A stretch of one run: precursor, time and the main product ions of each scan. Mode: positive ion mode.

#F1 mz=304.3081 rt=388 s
mz,intensity
65.0460,21
91.0597,993
92.0626,71
212.2408,999
213.2447,130
254.2886,49
284.3029,32

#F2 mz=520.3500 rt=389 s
mz,intensity
86.1021,50
104.1122,236
125.0044,67
184.0776,999
185.0809,68
258.1132,31
337.2767,30
502.3318,43

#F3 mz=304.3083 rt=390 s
mz,intensity
91.0596,999
92.0636,125
95.0917,21
107.0901,28
109.1064,24
165.0468,24
173.1371,21
212.2409,986
213.2444,148
254.2871,36
284.2999,73
302.3105,27

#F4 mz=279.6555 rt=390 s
mz,intensity
81.0769,227
104.1116,580
112.9956,276
125.0043,367
131.0053,222
136.9343,241
149.0285,789
150.0297,215
154.9466,262
172.9561,360
180.9618,392
184.0781,999
198.9728,332
216.9847,429

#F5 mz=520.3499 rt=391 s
mz,intensity
86.1019,64
104.1122,247
125.0048,73
184.0775,999
185.0814,56
258.1132,28
337.2754,23
502.3345,26

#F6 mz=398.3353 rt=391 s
mz,intensity
85.0339,999
86.0372,82
95.0923,150
121.1065,104
135.1208,154
144.1070,343
145.1064,151
147.1219,129
159.1219,118
161.1356,146
199.1525,88
201.1671,88
339.2596,94
396.3471,165

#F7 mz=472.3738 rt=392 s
mz,intensity
85.0340,999
121.1064,152
133.1049,129
135.1219,221
144.1062,272
145.1072,130
189.1325,138
233.2312,111
251.2397,161
279.2374,170
315.2561,677
316.2586,137
353.2727,232
470.3349,119

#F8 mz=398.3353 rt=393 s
mz,intensity
85.0342,999
86.0361,73
95.0924,76
121.1061,92
131.0885,66
135.1207,144
144.1059,220
149.1007,77
159.1227,92
161.1364,92
237.2267,68
339.2577,73
379.3158,63
396.3496,97

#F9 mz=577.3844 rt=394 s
mz,intensity
97.0700,131
109.0698,158
141.0229,499
159.0333,114
203.1470,88
253.1992,68
257.1933,293
258.1970,55
271.2090,180
365.3223,143
383.3335,999
384.3369,326
401.3438,278
402.3473,102

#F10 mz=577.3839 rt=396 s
mz,intensity
97.0696,131
109.0698,135
141.0225,510
159.0325,106
203.1470,87
257.1929,290
258.1961,66
271.2088,154
365.3235,155
383.3332,999
384.3364,309
385.3407,60
401.3430,307
402.3472,71

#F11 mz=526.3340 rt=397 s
mz,intensity
103.0796,107
117.0954,93
126.0267,75
131.0749,492
165.0949,899
166.0992,71
175.1398,70
201.1005,156
230.1201,163
259.1435,89
292.1634,61
490.3143,999
490.8164,621
491.3228,93

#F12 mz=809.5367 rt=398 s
mz,intensity
131.0745,387
737.5006,999
738.5058,491

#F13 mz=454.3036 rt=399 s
mz,intensity
109.1065,90
133.1057,122
145.1045,91
149.1016,102
155.0154,96
161.1378,107
173.1378,114
185.1361,112
201.1689,112
225.1662,95
282.2836,186
313.2763,999
314.2803,211
437.3415,175

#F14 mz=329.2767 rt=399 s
mz,intensity
81.0752,681
93.0754,347
95.0905,999
107.0918,360
109.1058,744
119.0913,202
121.1056,393
123.1238,249
131.0906,255
133.1072,251
135.1210,566
145.1052,280
261.2227,238
279.2332,215

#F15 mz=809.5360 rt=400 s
mz,intensity
131.0744,646
132.0775,160
483.3143,265
737.5023,999
738.5074,386

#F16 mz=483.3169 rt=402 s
mz,intensity
133.1050,44
166.1072,36
184.0767,124
189.1308,51
308.2971,39
313.2781,65
333.2441,139
335.1357,45
339.2922,39
480.3217,40
481.2506,42
481.3319,999

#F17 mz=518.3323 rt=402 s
mz,intensity
86.1012,36
104.1122,373
146.9865,231
184.0777,153
266.1060,32
277.1796,35
313.2772,165
314.2807,38
459.2502,999
460.2532,262
461.2601,58
478.3315,60
515.3743,41
516.3115,33

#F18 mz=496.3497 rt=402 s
mz,intensity
86.1021,58
104.1122,242
125.0047,70
184.0775,999
185.0806,67
258.1141,29
313.2766,48
478.3317,35

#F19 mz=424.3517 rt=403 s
mz,intensity
85.0343,999
95.0913,128
105.0747,76
109.1068,69
119.0899,65
122.0323,197
133.1063,103
144.1066,197
147.1225,100
149.1007,151
164.0427,85
189.1323,68
189.1674,142
335.1902,89

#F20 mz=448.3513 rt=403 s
mz,intensity
81.0769,165
85.0339,493
93.0750,228
105.0718,126
121.1063,185
144.1053,290
149.1009,318
149.1388,119
159.1226,142
165.0952,999
166.0980,156
189.1312,242
445.3198,286
448.3469,982

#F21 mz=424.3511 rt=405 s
mz,intensity
85.0342,187
95.0914,57
121.1067,104
133.1074,62
135.1201,65
144.1066,67
149.1006,999
149.1359,53
150.1055,55
175.1151,100
189.1313,360
201.1332,65
203.1461,88
424.3458,283

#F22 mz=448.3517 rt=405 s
mz,intensity
85.0332,187
95.0909,140
109.1054,156
123.1212,94
135.1217,69
144.1079,100
149.1006,70
150.1022,71
165.0955,999
166.0994,237
185.1371,67
189.1288,163
445.3192,339
446.3215,115

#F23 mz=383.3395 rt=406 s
mz,intensity
95.0908,335
105.0747,345
107.0905,332
131.0902,327
133.1058,545
135.1215,330
145.1054,988
147.1212,615
157.1057,999
159.1211,736
161.1372,407
173.1364,314
213.1674,298
365.3232,413

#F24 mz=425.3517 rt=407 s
mz,intensity
85.0343,102
109.1056,81
133.1055,59
135.1207,54
149.1007,999
150.1049,176
151.0786,59
175.1167,136
189.1310,388
190.1316,61
203.1471,114
257.1931,58
355.2651,76
425.3459,121

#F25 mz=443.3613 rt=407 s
mz,intensity
109.1065,90
121.1069,77
133.1066,73
147.1221,111
149.1008,999
151.0799,85
159.1212,112
165.0955,97
175.1144,143
189.1314,601
190.1357,91
203.1468,128
213.1677,85
425.3439,163

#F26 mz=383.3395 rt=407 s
mz,intensity
81.0754,386
95.0908,393
105.0755,444
107.0907,463
109.1058,419
121.1061,364
133.1058,430
145.1058,999
147.1209,741
157.1054,938
159.1214,884
161.1365,421
173.1366,398
365.3229,462

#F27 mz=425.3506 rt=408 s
mz,intensity
85.0353,80
95.0895,66
105.0762,68
109.1064,64
121.1052,56
149.1006,999
149.1375,58
150.1036,110
159.1235,64
175.1157,92
189.1321,426
190.1336,103
203.1465,107
425.3460,104

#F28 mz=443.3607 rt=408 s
mz,intensity
95.0911,122
109.1077,161
133.1060,95
135.1204,150
149.1003,999
149.1375,94
151.0826,123
159.1217,97
161.1366,92
175.1168,232
189.1324,635
190.1347,111
203.1471,194
425.3449,118

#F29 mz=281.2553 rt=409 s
mz,intensity
81.0758,736
83.0915,398
91.0591,387
93.0750,518
95.0905,999
97.1068,383
107.0904,563
109.1061,693
119.0903,539
121.1062,487
133.1055,639
135.1215,538
147.1215,550
161.1365,480

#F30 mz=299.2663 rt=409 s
mz,intensity
81.0759,632
83.0912,419
93.0749,394
95.0911,999
97.1064,433
107.0909,461
109.1061,634
119.0909,336
121.1064,482
133.1060,449
135.1215,488
147.1215,374
149.1372,253
161.1372,303

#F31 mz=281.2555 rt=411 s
mz,intensity
81.0757,693
83.0914,561
93.0757,514
95.0907,999
97.1063,444
105.0755,396
107.0906,481
109.1061,667
119.0907,422
121.1065,511
123.1215,366
133.1066,592
147.1215,372
161.1374,341

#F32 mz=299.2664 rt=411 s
mz,intensity
81.0759,684
83.0913,473
93.0757,468
95.0908,999
97.1065,412
105.0751,307
107.0907,399
109.1063,765
121.1057,561
133.1064,461
135.1212,447
147.1216,419
149.1367,358
161.1373,306

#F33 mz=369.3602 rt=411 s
mz,intensity
81.0757,527
95.0908,920
107.0908,579
109.1062,999
121.1059,889
133.1064,616
135.1214,907
147.1219,718
149.1376,954
161.1371,666
163.1529,647
175.1525,509
189.1683,605
203.1842,523

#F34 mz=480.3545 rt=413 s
mz,intensity
86.1023,221
104.1121,821
125.0042,380
131.0749,88
149.1006,86
165.0939,105
166.0663,97
181.0297,248
184.0777,999
185.0805,58
189.1295,37
240.1037,236
337.2091,52
355.2166,64

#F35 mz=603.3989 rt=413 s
mz,intensity
163.0039,79
181.0140,65
199.0253,999
200.0288,69
217.0359,450
313.1564,181
425.3389,192
426.3387,46
427.3499,47
478.2320,46
599.8683,96
600.3755,90
600.8732,43
601.3700,327

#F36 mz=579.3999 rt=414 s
mz,intensity
141.0226,524
159.0325,101
187.1537,104
201.1682,92
241.1983,216
255.2139,177
259.2081,143
367.3384,999
368.3416,309
369.3506,95
385.3494,543
386.3517,198
577.3586,200
577.8611,100

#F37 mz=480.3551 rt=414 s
mz,intensity
86.1004,153
104.1116,594
125.0044,348
149.0980,110
165.0943,497
181.0299,270
184.0770,999
191.1113,139
205.1251,114
240.1035,199
293.2735,106
337.2091,113
355.2239,92
425.3383,91

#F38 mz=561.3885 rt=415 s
mz,intensity
135.1211,167
147.1218,134
159.0323,141
161.1373,140
187.1528,145
217.1987,153
241.1971,201
253.2205,155
255.2146,205
259.2088,123
367.3379,999
368.3413,305
385.3501,447
386.3513,181

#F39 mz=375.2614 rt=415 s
mz,intensity
123.0498,111
149.0636,98
150.0693,102
151.0790,999
152.0839,179
160.1238,69
163.0801,91
177.0964,112
185.1358,68
189.0967,90
191.1115,214
205.1248,132
355.2653,188
356.2682,81

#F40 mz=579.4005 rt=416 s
mz,intensity
135.1219,91
141.0228,454
159.0337,95
161.1366,88
187.1529,109
201.1674,88
241.1980,212
255.2142,170
259.2095,147
283.2448,86
367.3385,999
368.3422,303
385.3488,534
386.3515,165

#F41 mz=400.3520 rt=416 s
mz,intensity
85.0340,999
86.0357,71
95.0926,47
109.1065,65
119.0913,33
144.1064,155
145.1058,53
159.1234,47
161.1390,31
199.0782,28
239.2411,64
255.2171,38
341.2703,217
342.2730,56

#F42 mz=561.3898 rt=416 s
mz,intensity
135.1212,153
147.1214,130
149.1374,134
161.1369,124
187.1521,140
241.1980,245
255.2143,237
259.2082,139
273.2248,118
367.3386,999
368.3406,303
369.3497,107
385.3486,502
386.3527,160

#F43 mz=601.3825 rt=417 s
mz,intensity
163.0039,94
165.0957,198
181.0150,51
199.0252,800
200.0294,58
217.0352,440
313.1571,70
367.3373,48
425.3410,999
426.3449,345
427.3462,48
467.3528,50
599.3685,114
599.8693,39

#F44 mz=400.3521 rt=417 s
mz,intensity
85.0341,999
95.0909,65
98.9909,145
101.1041,65
123.1211,55
133.1051,71
135.1179,62
144.1052,99
145.1056,60
147.1200,69
159.1212,63
199.0742,78
341.2718,136
400.3466,716

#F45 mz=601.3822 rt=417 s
mz,intensity
141.0216,89
163.0053,61
165.0956,441
181.0143,65
199.0252,821
200.0283,66
217.0368,429
313.1580,279
369.3590,63
425.3407,999
426.3435,279
427.3481,62
599.3670,134
599.8732,94

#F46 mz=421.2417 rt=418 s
mz,intensity
107.0923,72
109.1061,91
121.1057,108
133.1078,97
146.9860,449
147.1211,78
149.0974,127
157.1072,81
175.1529,95
203.0477,117
205.1254,99
221.0586,246
321.1479,999
419.1841,86

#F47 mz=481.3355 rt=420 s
mz,intensity
104.1122,68
107.0898,21
116.0756,41
165.0968,47
181.0313,24
184.0776,54
187.0406,115
205.1289,18
215.1418,19
224.0960,57
317.2491,275
318.2533,43
479.2943,19
481.3287,999

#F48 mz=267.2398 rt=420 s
mz,intensity
81.0709,504
97.0334,465
109.1049,514
125.0653,440
211.1712,999
212.1491,406
212.1729,584
225.1837,574

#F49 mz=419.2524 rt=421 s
mz,intensity
95.0909,94
109.1065,70
123.1215,121
154.0674,71
169.0905,75
181.0903,103
195.1048,97
197.0848,999
198.0880,121
217.0902,69
219.1049,75
231.1056,160
235.0999,118
237.1162,68

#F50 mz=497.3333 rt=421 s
mz,intensity
173.1386,149
184.0762,999
475.2075,147
495.3107,783

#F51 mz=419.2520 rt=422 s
mz,intensity
95.0909,108
123.1208,114
147.1220,87
154.0662,75
161.1369,76
181.0894,101
182.0618,84
195.1045,85
197.0851,999
198.0889,123
231.1050,175
235.0995,130
237.1167,81
399.3302,74

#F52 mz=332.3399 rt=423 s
mz,intensity
91.0596,706
92.0637,49
240.2722,999
241.2753,140

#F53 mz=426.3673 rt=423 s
mz,intensity
85.0340,863
86.0379,79
107.0893,47
109.1068,46
121.1042,60
131.0909,50
135.1212,76
144.1055,104
149.1013,54
159.1215,65
247.2502,55
265.2584,52
367.2815,95
426.3612,999

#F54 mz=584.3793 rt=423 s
mz,intensity
103.0806,123
117.0964,62
131.0751,674
133.0888,53
148.0086,85
189.1139,77
201.1007,101
230.1190,126
259.1376,53
299.1432,57
461.3387,48
548.3574,999
548.8574,552
549.3608,209

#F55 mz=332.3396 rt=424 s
mz,intensity
91.0598,788
92.0628,57
240.2720,999
241.2755,159

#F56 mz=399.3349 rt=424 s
mz,intensity
109.1058,539
121.1058,630
133.1058,828
135.1214,909
147.1216,811
149.1362,525
159.1205,495
161.1379,848
163.1519,361
175.1526,775
189.1684,498
201.1684,474
215.1827,999
237.1894,371

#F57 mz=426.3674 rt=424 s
mz,intensity
85.0345,999
86.0373,76
95.0926,73
107.0916,115
121.1069,147
133.1045,95
135.1213,102
139.1185,79
144.1050,150
147.1203,86
161.1366,72
163.1529,75
367.2874,174
371.2979,170

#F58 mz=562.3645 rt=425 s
mz,intensity
103.0809,198
117.0968,112
126.0251,75
131.0762,731
132.1065,69
194.1127,83
201.1033,76
230.1185,175
491.3048,75
509.3179,118
526.3423,999
526.8447,802
527.3447,157
527.8463,87

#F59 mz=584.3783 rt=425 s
mz,intensity
103.0796,93
117.0961,152
131.0747,657
148.0102,81
175.1346,108
180.1049,81
189.1162,82
259.1418,93
288.1647,73
299.1420,168
464.2284,91
548.3557,999
548.8599,393
549.3619,199

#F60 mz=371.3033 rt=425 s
mz,intensity
93.0747,499
95.0905,613
107.0898,622
109.1062,624
119.0904,625
121.1053,641
133.1055,666
135.1212,928
147.1216,999
149.1370,750
159.1215,636
161.1377,858
175.1517,653
215.1831,817

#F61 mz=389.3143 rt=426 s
mz,intensity
95.0908,298
107.0900,260
121.1055,367
133.1056,383
135.1212,474
147.1215,532
149.1366,430
161.1371,381
175.1516,306
201.1676,283
215.1828,368
261.1888,265
371.2972,999
372.2987,258

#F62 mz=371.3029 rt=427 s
mz,intensity
95.0903,528
107.0904,676
109.1063,572
119.0905,697
121.1064,680
133.1053,909
135.1215,988
145.1065,482
147.1214,999
149.1366,666
161.1372,606
175.1519,681
215.1830,540
229.1969,432

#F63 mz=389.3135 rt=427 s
mz,intensity
95.0903,377
107.0896,327
109.1067,360
121.1063,413
133.1066,513
135.1211,451
147.1212,575
149.1362,451
159.1212,344
161.1368,585
175.1528,322
215.1835,561
225.0461,401
371.2974,999

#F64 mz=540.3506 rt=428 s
mz,intensity
86.1039,297
103.0420,339
117.0959,529
131.0757,656
132.1077,394
175.1337,291
233.1814,389
361.1919,272
419.2370,303
504.3285,999
504.8333,504
505.3293,291
511.3359,599
511.8424,317

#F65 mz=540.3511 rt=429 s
mz,intensity
87.0497,589
103.0442,765
117.0968,999
131.0741,607
175.1379,776
313.1992,442
361.1855,674
419.2281,598
477.2736,454
504.3297,879
504.8269,592
511.3376,976
511.8424,724
535.3084,410

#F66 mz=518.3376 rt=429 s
mz,intensity
99.0830,672
103.0397,599
117.0961,999
131.0759,551
157.1257,517
175.1376,680
205.1081,547
482.3168,922
482.8186,599
489.3229,771
491.3080,633
515.3658,706
516.2756,611
516.3780,573

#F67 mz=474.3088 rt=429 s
mz,intensity
131.0749,247
165.0945,157
174.0954,188
189.1679,108
201.0964,197
230.1153,108
438.2893,999
438.7913,790
439.2933,244

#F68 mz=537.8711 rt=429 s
mz,intensity
87.0491,488
103.0439,579
117.0964,999
131.0762,581
132.1055,315
175.1375,714
184.0786,466
233.1760,533
303.1419,401
477.2636,468
504.3319,879
504.8285,368
511.3406,546
535.3124,368

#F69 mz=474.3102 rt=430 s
mz,intensity
93.0755,85
95.0915,95
121.1065,83
123.1223,92
131.0763,335
133.1070,83
147.1215,85
149.1000,88
165.0958,219
189.0882,89
288.1660,108
438.2910,999
438.7955,361
439.2914,147

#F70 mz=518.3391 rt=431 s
mz,intensity
87.0493,464
99.0861,527
117.0960,742
175.1371,641
184.0812,687
317.1649,590
433.2430,510
482.3258,426
489.3264,835
515.2684,999
515.3167,493
515.3569,535
516.2630,894
516.3724,426

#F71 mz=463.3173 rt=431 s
mz,intensity
103.0803,51
105.0742,47
121.1061,39
131.0765,166
133.1049,54
151.0810,999
152.0839,104
191.1120,71
215.1818,44
327.1742,42
403.2340,45
461.2698,43

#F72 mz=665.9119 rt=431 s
mz,intensity
117.0965,814
131.0718,265
175.1371,323
224.0618,604
313.2034,324
322.0967,326
380.1371,949
438.1779,999
447.2930,258
487.3303,262
496.2209,859
545.3712,465
554.2607,393
583.3992,757

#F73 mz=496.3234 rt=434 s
mz,intensity
86.1034,234
87.0498,80
104.1135,86
116.0756,999
117.0735,109
155.0143,89
184.0770,195
214.1315,77
229.1533,91
331.1784,115
467.3105,179
487.3183,80
494.3383,114
494.3831,102

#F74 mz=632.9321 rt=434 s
mz,intensity
103.0809,147
117.0947,122
131.0749,999
132.0768,75
177.1206,78
189.1191,115
288.1589,74
367.3385,197
385.3461,116
386.3513,76
599.3903,691
599.8917,366
600.3968,87
631.3746,136

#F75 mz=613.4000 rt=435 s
mz,intensity
103.0803,119
117.0961,161
131.0751,999
189.1180,91
193.1190,51
230.1197,69
259.1404,77
327.1818,49
403.2316,52
577.3768,927
577.8771,639
578.3248,57
578.3788,224
611.3674,57

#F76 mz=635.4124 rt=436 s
mz,intensity
89.0647,83
103.0795,182
117.0964,139
131.0746,950
132.0783,119
133.0865,74
228.0512,139
230.1190,89
288.1648,77
327.1810,82
599.3893,999
599.8917,784
600.3943,237
600.9009,121

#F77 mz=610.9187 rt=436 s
mz,intensity
89.0651,55
103.0801,171
117.0954,121
131.0752,999
132.0801,74
133.0871,51
175.1358,71
189.1176,117
230.1178,83
247.1567,67
577.3766,999
577.8797,560
578.3797,200
609.3629,132

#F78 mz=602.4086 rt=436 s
mz,intensity
103.0811,184
117.0949,96
131.0750,999
132.0768,55
175.1367,54
189.1173,76
239.1524,53
313.1570,320
314.1601,71
563.3511,57
598.8610,124
599.3615,229
599.8608,133
600.3632,56

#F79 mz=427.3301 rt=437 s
mz,intensity
109.1071,37
121.1064,48
123.0837,45
135.1210,44
151.0797,999
152.0831,121
165.0936,41
177.0967,44
191.1108,214
192.1139,35
203.1856,35
205.1270,47
339.2216,44
357.2336,41

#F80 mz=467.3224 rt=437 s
mz,intensity
151.0791,73
161.1409,44
193.1234,43
194.1327,109
261.1870,36
315.2283,36
317.2470,999
318.2516,175
464.3047,63
465.2995,149

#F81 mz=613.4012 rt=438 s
mz,intensity
103.0812,159
117.0962,245
131.0750,924
133.0921,67
175.1377,178
189.1177,144
230.1217,84
259.1432,61
386.2241,68
577.3794,999
577.8784,675
578.3803,246
578.8806,49
579.3882,64

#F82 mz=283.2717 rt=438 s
mz,intensity
81.0758,136
83.0910,158
93.0754,156
95.0912,155
97.0696,126
97.1063,97
107.0909,170
109.1053,116
121.1064,228
135.1222,167
139.1158,98
149.1373,124
225.1892,95
281.2513,999

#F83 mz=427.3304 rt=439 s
mz,intensity
95.0916,25
123.0856,37
123.1225,27
135.1218,41
151.0797,999
152.0837,100
153.1317,30
165.0949,53
177.0963,44
191.1110,240
192.1130,35
205.1259,98
339.2224,48
357.2335,46

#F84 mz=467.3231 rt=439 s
mz,intensity
120.0840,36
149.1018,78
151.0800,52
152.0814,46
173.0594,33
194.1333,64
257.0794,35
317.2484,999
318.2511,245
381.2437,33
464.3099,68
465.2982,216

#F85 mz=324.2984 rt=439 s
mz,intensity
67.0603,236
81.0753,617
93.0749,306
95.0911,840
107.0904,205
109.1059,455
119.0903,183
121.1058,190
123.1219,191
133.1068,294
147.1212,290
186.2259,999
306.2825,793
307.2681,255

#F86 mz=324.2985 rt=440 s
mz,intensity
67.0608,140
79.0599,106
81.0756,338
93.0752,119
95.0909,437
105.0745,97
107.0906,115
109.1064,244
119.0907,91
121.1060,99
184.2100,97
186.2260,999
306.2838,308
307.2702,150

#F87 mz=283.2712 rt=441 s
mz,intensity
81.0756,52
93.0754,40
95.0920,116
97.0707,45
97.1077,44
107.0912,103
119.0915,41
121.1066,97
135.1201,98
149.1380,47
167.1126,44
184.0756,45
225.1898,82
281.2506,999

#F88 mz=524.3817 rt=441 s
mz,intensity
86.1021,39
104.1117,226
125.0050,56
131.0748,28
184.0774,999
185.0814,63
258.1147,30
341.3069,41
506.3669,36

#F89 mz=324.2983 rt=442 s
mz,intensity
67.0611,29
81.0761,79
93.0747,26
95.0910,81
107.0910,24
109.1057,53
121.1068,23
184.2101,124
186.2258,999
187.2299,64
306.2837,59
307.2690,25

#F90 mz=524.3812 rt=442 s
mz,intensity
86.1022,40
104.1121,248
105.1148,27
125.0042,54
131.0750,50
184.0776,999
185.0822,62
258.1151,34
341.3077,47
489.3256,37
506.3620,41
524.3746,237

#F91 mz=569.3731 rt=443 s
mz,intensity
87.0504,241
103.0445,214
117.0969,431
165.0956,999
166.1020,159
175.1381,385
233.1780,151
313.2015,258
361.1857,198
419.2249,177
477.2740,306
533.3478,212
540.3610,222
540.8603,173

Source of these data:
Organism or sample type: Mus musculus
Instrument: impact
Time: day 21 post-infection
Extract: 50% methanol
Health: Chagas disease (infected)
Treatment: Trypanosoma cruzi infection (CL+Luc)
Infection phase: post
Material: feces
Method: LC-MS C18 positive ESI, maXis Impact
Latitude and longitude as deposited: 32.84 N, 117.26 W
